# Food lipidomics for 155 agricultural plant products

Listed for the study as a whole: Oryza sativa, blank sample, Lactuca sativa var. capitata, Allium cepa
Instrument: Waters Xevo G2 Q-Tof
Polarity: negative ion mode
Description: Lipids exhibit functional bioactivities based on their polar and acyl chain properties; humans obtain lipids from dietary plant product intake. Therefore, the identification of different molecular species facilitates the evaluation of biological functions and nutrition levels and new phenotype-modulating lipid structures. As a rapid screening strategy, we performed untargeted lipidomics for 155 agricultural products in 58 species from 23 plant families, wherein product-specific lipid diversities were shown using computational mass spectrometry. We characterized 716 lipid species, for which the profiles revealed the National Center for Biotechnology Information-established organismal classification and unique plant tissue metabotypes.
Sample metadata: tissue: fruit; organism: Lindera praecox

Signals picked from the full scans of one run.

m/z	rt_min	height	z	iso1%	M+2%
293.179	1.46	9.3e2	-	-	-
316.168	1.48	3.1e3	1	27	-
219.845	1.49	1.1e3	-	-	-
559.315	1.52	9.0e2	-	-	-
325.185	1.54	2.1e3	-	-	-
221.842	1.57	7.9e2	-	-	-
559.312	1.60	9.7e2	-	-	-
180.839	1.62	8.2e2	-	-	-
176.843	1.62	1.1e3	-	-	-
219.848	1.64	8.4e2	-	-	-
597.308	1.64	7.9e2	-	-	-
199.804	1.66	7.5e2	-	-	-
160.841	1.68	8.5e2	-	-	-
221.844	1.69	8.4e2	-	-	-
330.182	1.70	8.8e2	-	-	-
219.848	1.71	1.2e3	-	-	-
303.200	1.72	7.6e2	-	-	-
476.279	1.72	1.5e3	-	-	-
564.331	1.72	9.0e2	-	-	-
461.270	1.73	1.1e3	-	-	-
339.200	1.78	1.8e3	-	-	-
219.845	1.78	1.3e3	-	-	-
549.287	1.79	1.7e3	1	42	-
485.284	1.82	1.2e4	1	37	8
219.845	1.87	1.1e3	-	-	-
540.333	1.92	1.6e3	1	33	14
452.280	1.95	4.1e3	1	36	-
563.306	1.97	1.5e3	1	53	-
634.326	1.97	2.2e3	1	36	12
651.313	1.97	8.7e2	1	39	-
437.271	1.98	1.2e3	-	-	-
551.303	2.05	4.2e3	1	55	10
176.845	2.05	1.2e3	-	-	-
614.303	2.06	1.3e3	1	35	-
587.281	2.07	9.0e2	-	-	-
180.839	2.11	9.8e2	-	-	-
219.846	2.11	8.3e2	-	-	-
610.376	2.18	1.0e4	1	32	8
627.369	2.18	9.6e2	-	-	-
550.351	2.20	1.7e3	1	24	-
566.323	2.22	1.7e3	1	16	-
602.327	2.23	1.5e3	-	-	-
636.344	2.23	1.3e3	1	36	-
601.317	2.25	2.4e3	-	-	-
307.228	2.25	2.6e3	-	-	-
307.230	2.26	3.0e3	1	34	-
569.295	2.29	3.0e3	1	57	12
180.840	2.30	1.0e3	-	-	-
617.321	2.33	8.0e2	-	-	-
591.265	2.33	4.4e3	1	61	9
158.975	2.33	1.3e3	-	-	-
553.319	2.34	3.8e3	-	-	-
616.315	2.34	1.0e3	-	-	-
313.217	2.34	9.1e2	-	-	-
610.370	2.35	7.4e2	-	-	-
277.217	2.39	1.7e4	1	22	-
601.318	2.39	2.9e3	1	57	12
176.844	2.39	1.3e3	-	-	-
377.144	2.40	1.2e3	-	-	-
219.847	2.40	8.9e2	-	-	-
541.315	2.42	7.6e2	-	-	-
612.343	2.43	1.4e3	-	-	-
591.260	2.43	1.4e3	-	-	-
570.359	2.43	1.4e3	1	18	-
616.370	2.44	9.8e2	1	40	-
221.845	2.45	7.5e2	-	-	-
632.294	2.47	1.8e3	-	-	-
100.933	2.48	1.7e3	-	-	-
309.245	2.48	8.8e2	-	-	-
569.295	2.48	2.2e3	1	42	11
632.287	2.50	1.2e3	-	-	-
567.336	2.50	2.2e3	1	57	-
600.308	2.53	1.7e3	1	22	-
632.333	2.54	1.7e3	1	28	7
315.162	2.54	2.5e3	-	-	-
599.303	2.55	4.3e3	-	-	-
315.159	2.55	2.6e3	1	18	5
631.328	2.55	2.8e3	-	-	-
601.305	2.55	7.9e2	-	-	-
158.976	2.55	1.4e3	-	-	-
178.844	2.60	1.6e3	-	-	-
158.974	2.62	8.4e2	-	-	-
629.314	2.65	8.9e2	-	-	-
100.933	2.66	1.5e3	1	13	-
315.234	2.67	1.6e3	-	-	-
545.423	2.67	1.5e3	-	-	-
600.305	2.67	8.6e2	-	-	-
599.304	2.68	2.4e3	1	38	-
279.232	2.68	3.2e4	1	19	-
380.163	2.68	1.6e3	-	-	-
176.841	2.68	1.3e3	-	-	-
219.845	2.68	1.2e3	-	-	-
440.076	2.68	1.1e3	-	-	-
442.074	2.68	9.6e2	-	-	-
180.840	2.68	9.1e2	-	-	-
279.234	2.69	3.3e4	1	19	-
379.159	2.69	2.2e3	-	-	-
398.133	2.69	7.6e2	-	-	-
335.260	2.70	2.6e3	1	15	-
221.844	2.70	8.0e2	-	-	-
